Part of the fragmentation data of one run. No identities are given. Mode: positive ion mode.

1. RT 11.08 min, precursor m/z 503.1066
#M/Z,intensity
147.0656,0.427
149.0448,0.693
167.0553,0.051
207.0324,0.011
221.0843,0.244
225.0432,0.013
239.0950,0.050
281.0511,1.000
299.0617,0.407
324.9864,0.013
326.9659,0.326
341.0177,0.239
344.9765,0.239
359.0285,0.103
399.0056,0.021
415.0367,0.444

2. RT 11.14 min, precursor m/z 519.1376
#M/Z,intensity
147.0655,0.323
149.0445,0.439
153.9987,0.036
191.0455,0.034
221.0842,0.098
264.8729,0.035
281.0508,1.000
299.0619,0.387
326.9651,0.279
341.0168,0.126
342.3631,0.045
344.9763,0.223
359.0288,0.042
389.9298,0.041
396.7104,0.041
415.0357,0.202
478.2816,0.038
500.4906,0.059

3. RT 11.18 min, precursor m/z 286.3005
#M/Z,intensity
89.1145,0.995
116.1374,1.000

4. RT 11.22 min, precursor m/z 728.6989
#M/Z,intensity
122.1554,0.012
123.9974,0.012
157.0866,0.015
184.0742,0.021
285.2847,0.015
303.2679,1.000
303.7696,0.541
306.2763,0.183
307.2833,0.020
394.7769,0.013
444.9117,0.908
445.4132,0.874
459.0751,0.012
508.1334,0.019
590.5454,0.016
626.2491,0.012
707.1828,0.018

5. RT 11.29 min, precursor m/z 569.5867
#M/Z,intensity
284.2590,0.468
285.2551,1.000
286.3311,0.544
338.3795,0.029
339.3372,0.027
431.4930,0.025
476.3723,0.053
477.3159,0.138
551.5201,0.015
552.5071,0.017

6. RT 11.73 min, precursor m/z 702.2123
#M/Z,intensity
149.0442,0.074
207.0320,0.057
223.0634,0.305
225.0430,0.084
266.9997,0.224
270.1740,0.024
281.0510,0.327
285.0089,0.166
299.0620,0.122
341.0172,0.461
355.0695,1.000
359.0262,0.196
371.1035,0.035
429.0894,0.114
562.4193,0.024
614.1323,0.022
650.2739,0.023
656.7933,0.024

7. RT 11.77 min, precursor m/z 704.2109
#M/Z,intensity
207.0317,0.105
223.0633,0.338
225.0561,0.137
266.9992,0.150
281.0504,0.311
282.0521,0.157
283.0493,0.192
285.0092,0.180
287.0050,0.098
299.0623,0.114
341.0167,0.389
342.0177,0.202
343.0135,0.392
355.0689,0.799
356.0694,0.462
357.0669,1.000
359.0291,0.139
361.0239,0.217

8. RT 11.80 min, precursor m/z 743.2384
#M/Z,intensity
418.9271,0.171
521.0501,0.337
560.4706,0.163
600.1352,0.280
623.5818,0.197
625.5073,0.170
626.3412,0.197
658.1406,1.000
661.3643,0.298
667.6099,0.214
683.0463,0.591
685.1857,0.605
687.4094,0.185
692.0084,0.274
724.5261,0.172
725.5181,0.475
726.3467,0.187
727.2086,0.169

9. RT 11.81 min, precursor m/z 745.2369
#M/Z,intensity
379.2006,0.148
387.1228,0.144
461.9921,0.173
603.1653,0.165
625.4452,0.500
640.6337,0.198
646.6458,0.237
650.4554,0.206
660.1300,0.254
671.4640,0.234
672.5057,0.187
684.7269,0.291
687.7477,0.286
688.6253,0.235
689.3495,0.257
694.5604,0.198
726.9762,1.000
727.6710,0.764

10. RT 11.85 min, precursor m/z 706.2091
#M/Z,intensity
223.0791,0.119
298.9715,0.072
357.0637,0.133
371.0863,0.096
372.1748,0.130
373.0504,0.203
374.1064,0.153
375.1429,0.128
430.0920,0.095
431.0759,0.278
432.0958,0.148
433.1476,0.281
446.0892,0.073
447.0895,0.514
448.0564,0.232
449.0774,0.371
671.0198,1.000
689.3028,0.072

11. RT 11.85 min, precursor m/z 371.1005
#M/Z,intensity
91.0570,0.011
101.0595,0.010
111.0440,0.013
129.0543,0.017
149.0448,0.065
223.0621,0.012
266.9987,0.993
268.9778,0.043
281.0510,0.129
285.0094,0.933
299.0611,0.073
339.0383,0.038
355.0698,1.000

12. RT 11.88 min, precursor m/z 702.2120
#M/Z,intensity
149.0442,0.082
207.0317,0.036
223.0636,0.277
225.0430,0.067
266.9986,0.175
281.0508,0.317
285.0093,0.151
299.0612,0.115
341.0174,0.400
355.0697,1.000
359.0279,0.174
371.0999,0.048
377.6915,0.020
409.7483,0.020
429.0892,0.117
473.3671,0.021
481.2542,0.025
495.6689,0.019

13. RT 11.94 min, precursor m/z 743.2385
#M/Z,intensity
459.0757,0.270
473.2578,0.311
521.0985,0.306
623.1997,0.297
643.1885,0.277
657.7505,0.910
658.6602,0.560
661.4288,0.463
670.3702,0.440
682.2946,0.288
683.4492,0.728
684.3294,0.650
685.0679,0.242
698.2687,0.271
715.5276,0.361
724.3751,0.373
725.6375,1.000
726.3734,0.209

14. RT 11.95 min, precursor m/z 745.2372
#M/Z,intensity
333.1041,0.206
337.3491,0.141
375.7222,0.190
385.3389,0.240
415.3570,0.267
583.4699,0.150
625.4438,0.598
641.0975,0.188
643.2955,0.185
645.7321,0.260
659.5661,0.477
660.3307,0.604
675.5773,0.140
685.7039,0.718
687.3656,0.299
725.0987,0.142
727.4128,1.000
728.5990,0.223

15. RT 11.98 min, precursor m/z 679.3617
#M/Z,intensity
355.4096,0.169
437.2418,0.091
515.1108,0.160
533.2541,0.093
536.8122,0.059
549.4510,0.198
587.3766,0.221
594.3394,0.148
607.1757,0.030
616.7529,0.182
619.1290,0.174
620.5139,0.088
621.2313,0.260
624.2188,0.245
643.3976,0.189
661.4919,0.544
662.4517,1.000

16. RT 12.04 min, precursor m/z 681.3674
#M/Z,intensity
262.3161,0.124
374.1066,0.044
429.1685,0.046
475.3139,0.078
500.5434,0.140
501.4922,0.072
518.4415,0.062
519.6278,0.043
525.4647,0.045
570.1315,0.052
583.0491,0.085
621.1036,0.331
622.2977,1.000
623.3383,0.080
625.1787,0.201
639.4196,0.279
663.5707,0.165
673.0298,0.145

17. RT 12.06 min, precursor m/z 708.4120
#M/Z,intensity
185.1262,0.013
287.0662,0.012
421.5079,0.059
445.8023,0.034
547.5648,0.032
592.1139,0.040
621.3664,0.651
622.3115,1.000
623.1311,0.018
629.5610,0.046
642.7972,0.047
648.6387,0.050
679.2979,0.063
690.7371,0.198
691.6943,0.040

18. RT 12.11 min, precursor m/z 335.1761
#M/Z,intensity
159.0734,0.020
193.0298,0.028
205.0670,0.035
213.1683,0.083
215.0884,0.081
223.0042,0.216
231.2368,0.024
243.2597,0.438
249.0740,0.024
253.2293,0.025
255.2990,0.014
269.2181,0.017
271.1810,0.442
277.1632,0.093
279.1014,1.000
281.1272,0.091
295.1247,0.021
305.1200,0.032

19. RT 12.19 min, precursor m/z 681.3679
#M/Z,intensity
262.2655,0.278
383.3784,0.091
500.8563,0.105
518.4449,0.165
557.0398,0.099
559.2051,0.077
595.9781,0.189
596.8003,0.082
618.9782,0.091
621.2932,0.557
622.3804,1.000
623.4067,0.114
624.1431,0.079
636.9647,0.092
639.3978,0.150
645.1292,0.130
663.4111,0.348
664.3119,0.151

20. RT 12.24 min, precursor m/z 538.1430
#M/Z,intensity
281.2238,0.044
283.2205,0.022
297.2557,0.016
299.2141,0.027
453.0077,0.046
455.3627,0.043
477.3174,0.356
478.3269,0.100
493.7794,0.048
502.4505,0.017
505.2787,0.095
506.4666,0.018
519.5237,0.050
520.4758,0.212
521.1368,1.000
522.1782,0.024
526.3507,0.022
527.0735,0.025

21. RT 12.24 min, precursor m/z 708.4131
#M/Z,intensity
136.1060,0.892
141.1416,0.885
159.8592,0.746
165.1993,0.897
191.9036,0.714
216.7488,0.920
220.0574,0.925
233.2850,0.884
239.0352,0.906
399.7794,1.000
528.7372,0.930
685.1420,0.894

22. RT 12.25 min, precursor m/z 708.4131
#M/Z,intensity
587.4935,0.159
592.2065,0.127
621.3671,0.265
622.5763,0.452
623.2634,1.000
624.0596,0.204
625.6359,0.318
626.4783,0.281
648.2939,0.395
649.2809,0.299
650.4174,0.432
663.6136,0.166
664.7174,0.322
682.6176,0.119
689.7320,0.303
690.5340,0.314
691.5769,0.477
699.9258,0.121

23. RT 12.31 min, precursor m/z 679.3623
#M/Z,intensity
369.2698,0.037
401.1560,0.048
538.4435,0.033
564.0092,0.054
594.0368,0.077
594.6998,0.060
597.2135,0.097
617.7593,0.060
619.3028,0.265
621.1940,0.229
623.4470,0.044
637.0798,0.057
642.2882,0.039
643.3445,0.052
649.2761,0.046
661.3362,0.477
662.4259,1.000
663.1280,0.034

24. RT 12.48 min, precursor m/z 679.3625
#M/Z,intensity
309.2955,0.041
353.0360,0.080
373.3874,0.040
421.3857,0.087
505.2133,0.051
507.4162,0.065
547.5178,0.048
594.0800,0.224
594.9804,0.070
597.0756,0.107
617.6382,0.045
619.1772,0.248
620.0311,0.052
621.2364,0.312
635.1369,0.127
660.4252,0.058
661.4426,0.788
662.4844,1.000

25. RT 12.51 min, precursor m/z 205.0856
#M/Z,intensity
109.0263,0.228
141.0691,0.480
142.0786,0.232
164.9206,0.670
170.2099,0.240
187.0304,0.698
205.0860,1.000

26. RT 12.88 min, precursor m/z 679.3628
#M/Z,intensity
268.2180,0.034
323.2856,0.033
335.2559,0.037
423.3730,0.037
424.1529,0.033
535.2136,0.049
593.5021,0.050
594.1517,0.078
596.9543,0.061
617.6949,0.035
618.7310,0.054
619.4488,0.088
620.9126,0.114
621.6476,0.069
643.3158,0.060
660.4514,0.088
661.4312,1.000
662.4161,0.763

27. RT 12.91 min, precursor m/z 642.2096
#M/Z,intensity
147.0649,0.022
149.0444,0.055
207.0328,0.032
221.0840,0.053
223.0633,0.117
225.0429,0.029
237.0790,0.466
266.9990,0.168
281.0506,0.264
285.0095,0.172
299.0612,0.132
311.0962,0.026
341.0170,0.210
355.0695,1.000
359.0285,0.099
371.1000,0.036
400.9837,0.025
429.0874,0.059

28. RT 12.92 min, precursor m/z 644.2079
#M/Z,intensity
149.0462,0.101
223.0635,0.181
237.0790,0.494
238.0799,0.132
239.0768,0.240
266.9997,0.206
268.9961,0.126
281.0504,0.231
283.0488,0.184
285.0122,0.175
299.0573,0.154
341.0178,0.116
343.0137,0.163
355.0699,0.581
356.0719,0.425
357.0673,1.000
361.0209,0.096
373.0965,0.103

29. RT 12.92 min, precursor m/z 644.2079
#M/Z,intensity
207.0595,0.019
223.0096,0.086
224.0680,0.027
225.0290,0.056
355.0588,0.129
356.0683,0.089
357.0534,0.219
371.0916,0.183
372.0994,0.103
373.0750,0.308
431.0461,0.025
445.1841,0.057
446.1329,0.047
447.1021,0.199
579.1602,0.071
593.2762,0.029
595.0508,1.000
609.1352,0.177

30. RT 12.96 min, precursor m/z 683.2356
#M/Z,intensity
383.3378,0.112
451.1635,0.134
461.0404,0.276
567.2640,0.130
594.9940,1.000
597.9691,0.167
598.7842,0.079
622.3340,0.153
623.4290,0.322
624.3281,0.085
625.1550,0.433
625.7684,0.109
629.5205,0.086
638.8115,0.113
652.5242,0.106
665.2471,0.365
666.3239,0.117
674.2947,0.190

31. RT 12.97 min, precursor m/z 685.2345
#M/Z,intensity
341.3969,0.084
429.0906,0.125
430.0793,0.138
567.2638,0.112
569.9590,0.094
585.2409,0.073
596.9398,0.329
597.7136,0.100
600.1653,0.146
603.2006,0.197
623.1127,0.066
624.7458,0.123
625.4459,0.363
627.0946,0.398
649.4650,0.065
652.4229,0.092
667.4711,1.000
668.4824,0.460

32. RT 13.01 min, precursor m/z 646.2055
#M/Z,intensity
222.9781,0.048
225.0352,0.083
355.2294,0.048
357.0509,0.252
358.1069,0.078
359.0655,0.124
373.0795,0.206
374.0732,0.113
375.0684,0.163
447.1741,0.077
448.2920,0.088
449.1909,0.142
581.0076,0.066
595.0030,0.047
596.1273,0.108
597.0850,1.000
611.1614,0.239
629.5330,0.083

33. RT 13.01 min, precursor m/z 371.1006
#M/Z,intensity
91.0571,0.012
128.9536,0.012
149.0449,0.072
223.0648,0.015
266.9988,0.997
268.9781,0.047
281.0511,0.136
285.0094,1.000
299.0610,0.052
339.0381,0.059
355.0698,0.976

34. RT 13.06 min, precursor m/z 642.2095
#M/Z,intensity
149.0444,0.060
221.0850,0.076
223.0631,0.131
225.0423,0.035
237.0793,0.528
266.9983,0.158
281.0510,0.239
285.0101,0.174
297.0790,0.040
299.0635,0.085
301.1388,0.052
341.0179,0.155
354.9564,0.042
355.0699,1.000
359.0262,0.094
371.0991,0.040
429.0886,0.065
492.3751,0.034

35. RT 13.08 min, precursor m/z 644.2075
#M/Z,intensity
223.0852,0.073
224.0572,0.025
225.0250,0.046
355.0142,0.137
356.0882,0.084
357.0682,0.182
371.1322,0.173
372.0780,0.149
373.0156,0.321
431.1779,0.038
445.1141,0.040
446.1138,0.042
447.1682,0.208
579.0766,0.055
594.1915,0.082
595.1683,1.000
609.0475,0.194
627.4348,0.033

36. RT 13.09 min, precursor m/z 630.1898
#M/Z,intensity
147.0658,0.010
149.0446,0.020
199.1302,0.012
207.0323,0.083
209.0100,0.013
223.0635,0.438
225.0429,0.107
266.9988,0.162
268.9745,0.010
281.0509,0.341
285.0092,0.183
297.0829,0.028
299.0611,0.137
341.0176,0.066
355.0696,1.000
359.0293,0.046
371.1000,0.058
429.0880,0.015

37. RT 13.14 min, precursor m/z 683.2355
#M/Z,intensity
460.9573,0.121
520.9606,0.092
595.0363,1.000
595.9816,0.245
598.0157,0.326
598.7874,0.190
622.8987,0.194
623.5661,0.188
624.6877,0.244
625.5157,0.628
639.0593,0.101
646.9594,0.222
653.0114,0.143
663.4407,0.095
665.0320,0.124
665.6422,0.149
666.4947,0.178
674.8616,0.116

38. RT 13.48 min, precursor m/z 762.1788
#M/Z,intensity
147.0655,0.280
149.0448,0.441
207.0322,0.035
221.0842,0.335
225.0433,0.051
239.0947,0.069
266.9993,0.033
281.0509,0.109
299.0618,0.043
326.9652,0.044
341.0167,0.044
344.9767,0.030
355.0695,0.061
400.9843,0.268
415.0368,0.058
418.9944,0.045
460.9514,0.335
534.9694,1.000

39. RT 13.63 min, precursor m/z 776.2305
#M/Z,intensity
207.0696,0.015
223.0630,0.043
266.9644,0.028
280.9927,0.205
297.0059,0.091
299.0076,0.037
341.0660,0.051
355.0238,0.223
371.0669,0.308
389.0110,0.057
429.0410,0.311
445.0777,0.308
502.4899,0.043
503.0997,0.564
519.1130,0.126
725.0262,0.040
739.7220,0.062
741.0782,1.000

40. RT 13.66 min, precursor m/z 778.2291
#M/Z,intensity
280.9962,0.115
283.0485,0.055
354.9838,0.103
357.1227,0.079
371.0897,0.109
372.0958,0.071
373.1787,0.101
429.1473,0.063
431.0846,0.149
445.1296,0.087
446.1158,0.057
447.1355,0.146
503.1433,0.115
504.0983,0.107
505.0824,0.336
521.2264,0.068
742.3273,0.216
743.1741,1.000

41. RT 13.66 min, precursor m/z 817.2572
#M/Z,intensity
371.2416,0.085
496.2999,0.427
497.3412,0.080
580.3678,0.067
595.1150,0.192
598.4336,0.073
623.3011,0.073
675.3877,0.094
695.5873,0.223
696.7003,0.988
732.2747,0.309
735.6193,0.102
759.2137,0.135
773.7664,0.083
780.6940,0.167
798.5840,0.205
799.6744,1.000
805.4562,0.070

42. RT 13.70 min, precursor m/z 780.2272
#M/Z,intensity
283.1525,0.096
357.1520,0.062
358.1345,0.065
372.2531,0.054
373.1854,0.137
431.1632,0.082
433.1517,0.066
447.1632,0.094
448.1677,0.061
449.1838,0.080
503.2014,0.057
505.1801,0.145
506.1746,0.147
507.1516,0.179
521.2109,0.088
695.5646,0.265
744.3239,0.165
745.1906,1.000

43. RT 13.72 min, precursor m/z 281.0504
#M/Z,intensity
105.0274,0.036
135.0355,0.034
149.1537,0.086
150.0176,0.108
151.0438,0.093
170.1832,0.036
179.1696,0.059
193.1871,0.034
205.0622,0.152
206.0855,0.253
207.0692,0.460
213.0781,0.034
245.1830,0.394
246.2027,0.274
263.2052,1.000
264.2997,0.323
265.0424,0.051
267.0518,0.061

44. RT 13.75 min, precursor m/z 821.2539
#M/Z,intensity
184.0614,0.190
374.9856,0.564
376.9948,0.317
482.9908,0.266
484.0084,0.203
510.2760,0.512
602.5372,1.000
633.3098,0.163
636.5132,0.228
695.5671,0.177
735.5579,0.171
736.3097,0.315
747.4572,0.337
761.4003,0.151
762.6176,0.476
802.5873,0.549
803.7020,0.450
806.6042,0.209

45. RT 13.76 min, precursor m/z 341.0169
#M/Z,intensity
97.1065,0.018
112.1043,0.017
199.2209,0.020
200.2417,0.017
213.2062,0.020
227.2806,0.017
228.2222,0.022
242.2560,0.032
256.2529,0.030
270.3327,0.025
284.2448,0.032
303.2751,0.029
304.3452,0.032
305.3123,0.435
306.3309,0.027
323.3456,1.000
324.3452,0.063
324.9982,0.076

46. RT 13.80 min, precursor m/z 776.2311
#M/Z,intensity
207.1019,0.017
223.0514,0.037
225.0304,0.015
267.0456,0.028
281.0878,0.170
296.9996,0.083
299.1557,0.047
341.0906,0.063
355.0609,0.223
371.1027,0.331
389.0839,0.057
429.1566,0.277
445.1190,0.310
503.0704,0.533
519.1433,0.160
725.2484,0.016
739.6285,0.049
741.0732,1.000

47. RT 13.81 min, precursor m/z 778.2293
#M/Z,intensity
281.0244,0.116
283.0391,0.051
297.0605,0.062
355.1383,0.109
357.1467,0.133
371.1181,0.088
371.9981,0.078
373.1354,0.110
429.1603,0.107
431.0551,0.132
445.0140,0.064
446.1765,0.065
447.0598,0.164
503.0552,0.128
504.0865,0.146
505.0233,0.357
741.5096,0.072
743.0370,1.000

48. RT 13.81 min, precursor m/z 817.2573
#M/Z,intensity
264.3270,0.182
336.1015,0.122
496.4074,0.105
497.5289,0.110
623.4173,0.116
645.3944,0.115
695.5807,0.668
696.5402,1.000
697.6122,0.704
712.0127,0.116
731.6597,0.116
732.3511,0.190
735.3196,0.273
757.3105,0.294
781.5756,0.146
798.6916,0.396
799.7665,0.352
800.6321,0.169

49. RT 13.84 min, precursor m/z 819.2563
#M/Z,intensity
368.9860,0.076
380.3156,0.161
397.2380,0.153
459.3919,0.106
566.0148,0.083
597.2009,0.099
619.5918,0.107
631.4108,0.095
646.5705,0.103
649.6732,0.244
733.5830,0.077
758.7133,0.278
759.3801,1.000
760.5485,0.539
777.0168,0.118
801.3895,0.957
803.0930,0.179
809.7991,0.160

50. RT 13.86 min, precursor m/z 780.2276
#M/Z,intensity
283.1808,0.087
354.8747,0.092
357.1247,0.132
359.1318,0.089
431.1807,0.155
447.1769,0.222
448.9973,0.094
504.3587,0.067
505.2358,0.291
506.4307,0.209
507.2374,0.176
523.2422,0.084
695.4730,1.000
698.6917,0.087
729.1680,0.070
743.6934,0.081
744.6016,0.141
745.2242,0.939

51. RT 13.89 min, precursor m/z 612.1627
#M/Z,intensity
147.0655,0.304
149.0447,0.487
207.0324,0.083
221.0843,0.094
223.0635,0.554
225.0428,0.130
266.9986,0.071
281.0509,0.907
285.0097,0.074
297.0822,0.084
299.0616,0.356
341.0176,0.092
355.0697,1.000
359.0288,0.041
400.9840,0.255
418.9962,0.040
458.9709,0.058
475.0028,0.172

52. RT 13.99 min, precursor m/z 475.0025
#M/Z,intensity
282.2861,0.109
354.9192,0.048
357.1231,0.044
369.2191,0.044
389.9050,0.037
392.9201,0.069
395.0665,0.031
415.0706,0.105
419.3345,0.144
430.0506,0.043
431.0140,0.054
439.0917,0.079
441.5008,0.031
448.1180,0.035
456.5568,0.064
457.3318,0.206
459.0195,1.000
459.9218,0.150

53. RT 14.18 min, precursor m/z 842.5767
#M/Z,intensity
183.9242,0.790
365.3002,0.534
399.1746,0.313
406.4188,0.608
485.2752,0.993
580.1386,0.265
624.1848,0.468
629.0230,1.000
658.6111,0.391
685.6917,0.599
698.8201,0.480
756.7889,0.514
758.3275,0.549
774.6051,0.233
785.3494,0.263
805.1955,0.390
806.4442,0.277
814.4346,0.846

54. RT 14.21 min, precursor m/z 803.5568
#M/Z,intensity
203.2112,0.078
204.0813,0.040
219.1280,1.000
220.1480,0.799
221.1462,0.159
504.0555,0.014
506.1546,0.010
561.2689,0.033
562.2034,0.031
617.5472,0.026
618.4536,0.017
728.6099,0.018
729.6134,0.064
730.5046,0.102
745.3465,0.016
784.6664,0.034
785.8467,0.237
786.5734,0.544

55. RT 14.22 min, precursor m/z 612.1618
#M/Z,intensity
100.1002,0.050
100.9100,0.049
108.9832,0.063
130.0116,0.050
130.8530,0.050
194.8126,0.055
207.0326,0.097
223.0637,0.673
225.0428,0.150
266.9962,0.080
281.0508,0.843
283.2089,0.052
285.0098,0.104
299.0609,0.326
336.0809,0.052
355.0699,1.000
400.9797,0.063
553.3715,0.066

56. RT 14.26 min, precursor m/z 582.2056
#M/Z,intensity
237.0584,0.411
311.0614,0.055
355.0562,0.012
371.0870,0.076
385.0946,0.017
532.5398,0.106
533.1671,1.000

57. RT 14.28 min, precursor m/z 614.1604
#M/Z,intensity
281.1405,0.096
282.1247,0.047
283.0861,0.072
297.0769,0.108
298.0659,0.038
299.1060,0.176
300.1366,0.045
301.0041,0.039
355.1538,0.067
357.0217,0.081
371.2286,0.037
372.2528,0.028
373.2356,0.054
415.3168,0.033
555.4456,0.088
564.9684,0.055
596.4734,0.192
597.1857,1.000

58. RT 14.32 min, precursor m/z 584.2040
#M/Z,intensity
237.0141,0.203
238.0150,0.093
239.0351,0.128
311.0427,0.020
312.0515,0.013
313.0832,0.030
371.0180,0.025
372.1184,0.023
373.1467,0.043
533.1901,0.029
534.2467,0.261
535.0964,1.000
567.4702,0.010

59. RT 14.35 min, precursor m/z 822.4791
#M/Z,intensity
184.1230,0.028
386.1532,0.087
518.3209,0.046
604.2376,1.000
639.5230,0.020
737.1373,0.080
741.2869,0.019
759.4392,0.029
762.6079,0.182
763.5258,0.136
764.3235,0.025
765.5001,0.023
766.4098,0.135
788.2297,0.025
794.4813,0.035
804.5287,0.049
805.6298,0.043
822.4678,0.215

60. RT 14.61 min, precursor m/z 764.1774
#M/Z,intensity
91.9220,0.188
95.9894,0.210
112.8846,0.232
149.0460,0.475
158.2009,0.187
184.0743,0.395
191.1696,0.203
202.0511,0.243
303.3132,0.260
373.6718,0.218
437.2718,0.238
462.9593,0.273
494.3120,0.224
522.8889,0.245
536.9717,1.000
647.6512,0.196
732.4390,0.273

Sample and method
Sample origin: Homo sapiens
Preparation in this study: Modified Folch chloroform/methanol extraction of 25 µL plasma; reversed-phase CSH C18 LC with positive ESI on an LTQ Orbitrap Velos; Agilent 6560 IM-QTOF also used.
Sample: extract: modified Folch chloroform/methanol; method: LC-MS positive mode, Orbitrap Velos, CSH column; material: plasma
Study: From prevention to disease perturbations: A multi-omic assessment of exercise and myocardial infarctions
